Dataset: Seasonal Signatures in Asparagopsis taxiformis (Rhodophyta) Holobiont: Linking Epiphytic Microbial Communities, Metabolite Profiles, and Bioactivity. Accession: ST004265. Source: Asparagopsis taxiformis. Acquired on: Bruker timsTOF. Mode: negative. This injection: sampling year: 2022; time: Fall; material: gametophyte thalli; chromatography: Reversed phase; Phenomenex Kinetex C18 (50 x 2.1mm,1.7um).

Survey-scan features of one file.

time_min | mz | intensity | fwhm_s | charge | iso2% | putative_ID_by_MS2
9.93 | 476.2765 | 6.4e3 | 13 | - | - |
9.96 | 283.2647 | 5.5e5 | 6 | 1 | 3 |
9.96 | 613.5604 | 1.4e4 | 8 | 1 | - |
9.96 | 676.2789 | 8.4e3 | 15 | 1 | 33 |
10.01 | 365.3431 | 1.5e4 | 10 | 1 | - |
10.04 | 480.9535 | 2.3e4 | 8 | 1 | - |
10.04 | 477.3591 | 1.0e4 | 7 | - | - |
10.07 | 309.2804 | 1.4e4 | 9 | - | - |
10.07 | 405.2868 | 5.8e3 | 83 | - | - |
10.09 | 134.8948 | 7.0e3 | 104 | - | - |
10.12 | 445.3692 | 1.0e4 | 10 | 1 | - |
10.18 | 507.4058 | 1.8e4 | 7 | - | - |
10.24 | 720.2939 | 6.2e3 | 9 | - | - |
10.27 | 377.2952 | 5.7e3 | 71 | 1 | - |
10.30 | 451.2936 | 1.0e4 | 114 | 1 | - |
10.33 | 311.2962 | 9.9e3 | 7 | - | - |
10.36 | 697.4077 | 1.1e4 | 7 | 1 | - |
10.36 | 476.3387 | 6.5e3 | 9 | - | - |
10.39 | 389.3097 | 1.5e5 | 79 | 1 | 6 |
10.39 | 375.2940 | 9.0e4 | 71 | 1 | - |
10.39 | 459.3272 | 8.5e3 | 7 | - | - |
10.39 | 367.3588 | 7.9e3 | 16 | 1 | - |
10.42 | 397.3114 | 8.7e3 | 7 | - | - |
10.48 | 686.3089 | 8.8e4 | 16 | 1 | 6 |
10.48 | 700.3244 | 3.6e4 | 14 | 1 | 6 |
10.48 | 297.2800 | 8.6e3 | 9 | - | - |
10.51 | 329.2886 | 1.0e5 | 48 | 1 | - |
10.54 | 507.3701 | 7.0e3 | 7 | - | - |
10.60 | 479.3744 | 2.6e4 | 7 | 1 | - |
10.60 | 465.3588 | 2.1e4 | 7 | 1 | - |
10.60 | 668.3185 | 1.4e4 | 11 | 1 | - |
10.60 | 331.2873 | 6.2e3 | 81 | - | - |
10.60 | 682.3342 | 5.7e3 | 16 | 1 | - |
10.63 | 417.3407 | 5.7e3 | 66 | 1 | - |
10.66 | 365.2853 | 1.2e5 | 13 | 1 | 4 |
10.66 | 411.2908 | 2.5e4 | 11 | 1 | 6 |
10.66 | 425.3065 | 7.8e3 | 11 | - | - |
10.66 | 720.2946 | 6.5e3 | 11 | - | - |
10.66 | 832.3244 | 5.7e3 | 26 | 1 | - |
10.72 | 519.3911 | 3.0e5 | 101 | 1 | 13 |
10.72 | 112.9858 | 2.5e4 | 107 | - | - |
10.72 | 326.2707 | 1.4e4 | 9 | 1 | - |
10.72 | 623.4537 | 8.1e3 | 7 | - | - |
10.75 | 711.4235 | 6.2e3 | 6 | - | - |
10.78 | 449.2948 | 4.6e4 | 105 | 1 | - |
10.78 | 305.1979 | 3.9e4 | 83 | - | - |
10.78 | 654.3031 | 3.5e4 | 8 | - | - |
10.78 | 162.9826 | 1.2e4 | 8 | - | - |
10.82 | 172.9107 | 1.8e4 | 9 | - | - |
10.82 | 713.4379 | 1.7e4 | 9 | 1 | - |
10.85 | 534.1782 | 7.6e3 | 8 | - | - |
10.88 | 336.3277 | 1.6e5 | 8 | 1 | - |
10.88 | 396.3486 | 1.5e4 | 8 | - | - |
10.88 | 172.9582 | 6.8e3 | 24 | - | - |
10.88 | 232.9252 | 6.7e3 | 9 | - | - |
10.88 | 665.5365 | 6.6e3 | 48 | - | - |
10.94 | 462.3592 | 4.9e4 | 7 | 1 | - |
10.94 | 484.3058 | 2.0e4 | 7 | 1 | - |
10.94 | 655.3122 | 1.2e4 | 30 | - | - |
10.97 | 718.3153 | 1.4e6 | 15 | 1 | 6 | C37H42F2N7O6-
10.97 | 704.2997 | 1.3e6 | 16 | 1 | 5 |
10.97 | 312.2914 | 4.0e5 | 16 | 1 | 3 |
10.97 | 694.2708 | 3.2e5 | 13 | 1 | 35 |
10.97 | 509.3622 | 2.0e5 | 26 | 1 | 43 |
10.97 | 533.4068 | 1.5e5 | 56 | 1 | 13 |
10.97 | 701.5945 | 1.0e5 | 44 | 1 | 21 |
10.97 | 677.5499 | 9.8e4 | 24 | 1 | 54 |
10.97 | 533.3524 | 6.2e4 | 42 | 1 | 17 |
10.97 | 423.0277 | 6.1e4 | 16 | 1 | - |
10.97 | 239.0781 | 3.4e4 | 68 | 1 | - |
10.97 | 579.3580 | 3.3e4 | 75 | 1 | 18 |
10.97 | 409.0120 | 2.8e4 | 16 | 1 | - |
10.97 | 551.3631 | 2.4e4 | 41 | 1 | 21 |
10.97 | 598.2755 | 2.4e4 | 15 | 1 | - |
10.97 | 593.3743 | 2.3e4 | 44 | 1 | 21 |
10.97 | 611.3300 | 1.0e4 | 49 | 1 | 25 |
10.97 | 715.6098 | 9.6e3 | 60 | 1 | 23 |
10.97 | 638.2879 | 7.7e3 | 15 | 1 | - |
10.97 | 761.5790 | 7.0e3 | 55 | 1 | 40 |
10.97 | 729.6259 | 6.1e3 | 40 | 1 | 23 |
10.97 | 723.4552 | 6.0e3 | 63 | 1 | - |
11.00 | 473.3855 | 2.4e5 | 63 | 1 | 11 |
11.00 | 687.5789 | 1.6e5 | 67 | 1 | 22 |
11.00 | 617.4827 | 8.3e4 | 77 | 1 | 22 |
11.00 | 587.3399 | 4.0e4 | 28 | 1 | 49 |
11.00 | 641.5736 | 3.5e4 | 40 | 1 | 21 |
11.00 | 785.6700 | 3.1e4 | 53 | 1 | 31 |
11.00 | 653.4595 | 2.7e4 | 22 | 1 | 54 |
11.00 | 365.1645 | 1.6e4 | 63 | 1 | 18 |
11.00 | 658.2931 | 1.4e4 | 16 | - | - |
11.00 | 884.5480 | 1.3e4 | 18 | 1 | 15 |
11.00 | 831.6757 | 1.0e4 | 74 | 1 | - |
11.00 | 578.2696 | 9.9e3 | 15 | 1 | - |
11.00 | 821.6469 | 9.6e3 | 26 | 1 | 64 |
11.00 | 838.5426 | 9.1e3 | 20 | 1 | 16 |
11.00 | 677.4496 | 9.1e3 | 40 | 1 | 34 |
11.00 | 569.3293 | 8.9e3 | 19 | 1 | 45 |
11.00 | 705.5801 | 8.6e3 | 24 | 1 | 35 |
11.00 | 597.3686 | 8.2e3 | 37 | 1 | - |
11.00 | 898.5631 | 7.0e3 | 18 | 1 | - |
11.00 | 293.1765 | 6.2e3 | 178 | - | - |
11.00 | 701.5425 | 5.9e3 | 37 | 1 | - |
11.00 | 461.3638 | 5.9e3 | 7 | - | - |
11.03 | 306.1999 | 1.0e4 | 78 | - | - |
11.03 | 874.5192 | 9.6e3 | 22 | 1 | 48 |
11.03 | 547.4225 | 6.8e3 | 87 | - | - |
11.03 | 663.4883 | 6.8e3 | 85 | 1 | - |
11.03 | 821.5433 | 6.5e3 | 10 | 1 | - |
11.03 | 659.3054 | 5.8e3 | 31 | - | - |
11.07 | 493.3905 | 2.8e4 | 7 | 1 | - |
11.07 | 479.3748 | 1.6e4 | 7 | 1 | - |
11.07 | 648.3120 | 1.4e4 | 10 | 1 | - |
11.07 | 668.3188 | 1.0e4 | 11 | 1 | - |
11.07 | 662.3281 | 8.0e3 | 10 | 1 | - |
11.11 | 311.2961 | 3.3e4 | 7 | - | - |
11.11 | 380.7146 | 1.9e4 | 48 | - | - |
11.11 | 657.3125 | 1.5e4 | 23 | 1 | - |
11.16 | 242.7904 | 1.2e4 | 6 | - | - |
11.16 | 240.7925 | 8.8e3 | 6 | - | - |
11.16 | 564.3451 | 6.2e3 | 6 | - | - |
11.19 | 543.2695 | 8.0e4 | 6 | 1 | 100 |
11.19 | 557.2848 | 3.9e4 | 6 | 1 | 102 |
11.19 | 337.3117 | 2.5e4 | 7 | 1 | - |
11.19 | 535.2385 | 2.0e4 | 6 | 1 | - |
11.19 | 434.3090 | 1.9e4 | 7 | 1 | - |
11.19 | 124.9245 | 1.6e4 | 9 | - | - |
11.19 | 533.2409 | 1.5e4 | 7 | 1 | - |
11.19 | 126.9222 | 1.3e4 | 9 | - | - |
11.19 | 140.9380 | 7.2e3 | 7 | - | - |
11.19 | 138.9402 | 6.9e3 | 7 | - | - |
11.22 | 575.4323 | 2.9e4 | 10 | 1 | 10 |
11.28 | 481.3331 | 1.6e4 | 7 | 1 | - |
11.30 | 460.3436 | 1.9e4 | 7 | 1 | - |
11.30 | 519.3258 | 6.8e3 | 7 | 1 | 41 |
11.32 | 483.3483 | 4.6e4 | 7 | 1 | 7 |
11.32 | 353.3432 | 2.0e4 | 11 | 1 | - |
11.32 | 185.0610 | 1.6e4 | 7 | - | - |
11.37 | 282.2809 | 2.4e4 | 11 | 1 | - |
11.40 | 686.3091 | 1.5e5 | 12 | 1 | 6 |
11.40 | 700.3248 | 4.9e4 | 13 | 1 | 6 |
11.40 | 676.2800 | 1.0e4 | 13 | 1 | 38 |
11.51 | 497.3410 | 1.7e4 | 7 | 1 | 33 |
11.51 | 483.3255 | 1.2e4 | 7 | 1 | 38 |
11.63 | 237.9163 | 6.2e3 | 15 | - | - |
11.64 | 236.9166 | 3.2e4 | 15 | - | - |
11.66 | 238.9128 | 1.8e4 | 15 | - | - |
11.68 | 318.8857 | 6.4e3 | 9 | 1 | 45 |
11.70 | 122.9694 | 8.9e3 | 11 | - | - |
11.70 | 178.9454 | 6.1e3 | 13 | - | - |
11.71 | 134.8949 | 7.5e3 | 17 | - | - |
11.85 | 352.8628 | 6.5e3 | 21 | - | - |
11.93 | 118.9519 | 5.9e3 | 22 | - | - |
12.14 | 117.9288 | 6.0e3 | 49 | - | - |
12.16 | 612.7982 | 1.2e4 | 27 | 1 | - |
12.17 | 312.9148 | 1.2e4 | 45 | - | - |
12.17 | 506.8331 | 1.2e4 | 30 | - | - |
12.17 | 367.8833 | 1.1e4 | 26 | 1 | - |
12.19 | 400.8687 | 4.2e4 | 31 | - | - |
12.19 | 188.9396 | 3.5e4 | 51 | - | - |
12.19 | 440.8610 | 1.7e4 | 32 | - | - |
12.19 | 824.7262 | 6.6e3 | 27 | - | - |
12.19 | 416.8425 | 5.8e3 | 42 | - | - |
12.21 | 116.9286 | 4.9e4 | 57 | - | - |
12.21 | 347.8871 | 1.3e4 | 25 | - | - |
12.23 | 228.9322 | 2.4e4 | 47 | - | - |
12.23 | 144.9756 | 2.0e4 | 42 | - | - |
12.24 | 334.8968 | 3.3e4 | 39 | 1 | - |
12.24 | 294.9044 | 2.5e4 | 41 | - | - |
12.24 | 100.9858 | 1.6e4 | 43 | - | - |
12.26 | 194.9062 | 1.7e4 | 65 | - | - |
12.26 | 206.9503 | 1.4e4 | 52 | - | - |
13.67 | 294.9044 | 1.3e4 | 39 | - | - |
13.71 | 239.0783 | 3.1e4 | 9 | 1 | 7 |
13.71 | 261.0602 | 7.5e3 | 9 | - | - |
13.71 | 221.0675 | 6.9e3 | 7 | - | - |
13.75 | 293.1766 | 6.5e4 | 6 | 1 | - |
13.75 | 236.1060 | 1.9e4 | 6 | 1 | - |
13.75 | 221.1548 | 1.2e4 | 6 | - | - |
13.75 | 220.1473 | 7.7e3 | 6 | - | - |
13.82 | 334.8969 | 1.5e4 | 39 | - | - |
13.82 | 400.8687 | 1.1e4 | 36 | - | - |
13.82 | 312.9150 | 6.4e3 | 39 | - | - |
13.89 | 206.9504 | 1.1e4 | 48 | - | - |
13.91 | 277.1848 | 8.0e3 | 7 | - | - |
13.95 | 235.1219 | 1.3e4 | 6 | - | - |
13.95 | 221.1551 | 1.0e4 | 6 | - | - |
13.98 | 291.2006 | 5.9e3 | 6 | - | - |
14.41 | 365.1644 | 8.1e3 | 33 | - | - |
14.43 | 305.1979 | 1.8e4 | 34 | 1 | - |
14.43 | 329.2885 | 1.8e4 | 38 | - | - |
14.45 | 389.3096 | 1.1e4 | 32 | 1 | - |
14.48 | 407.2657 | 2.4e4 | 37 | 1 | 12 |
14.50 | 473.3854 | 1.0e4 | 31 | - | - |
14.53 | 509.3620 | 6.7e3 | 26 | 1 | 39 |
14.55 | 443.2425 | 8.8e3 | 25 | - | - |
14.65 | 205.1600 | 3.8e4 | 8 | 1 | - |
14.76 | 227.2019 | 1.7e4 | 6 | 1 | - |
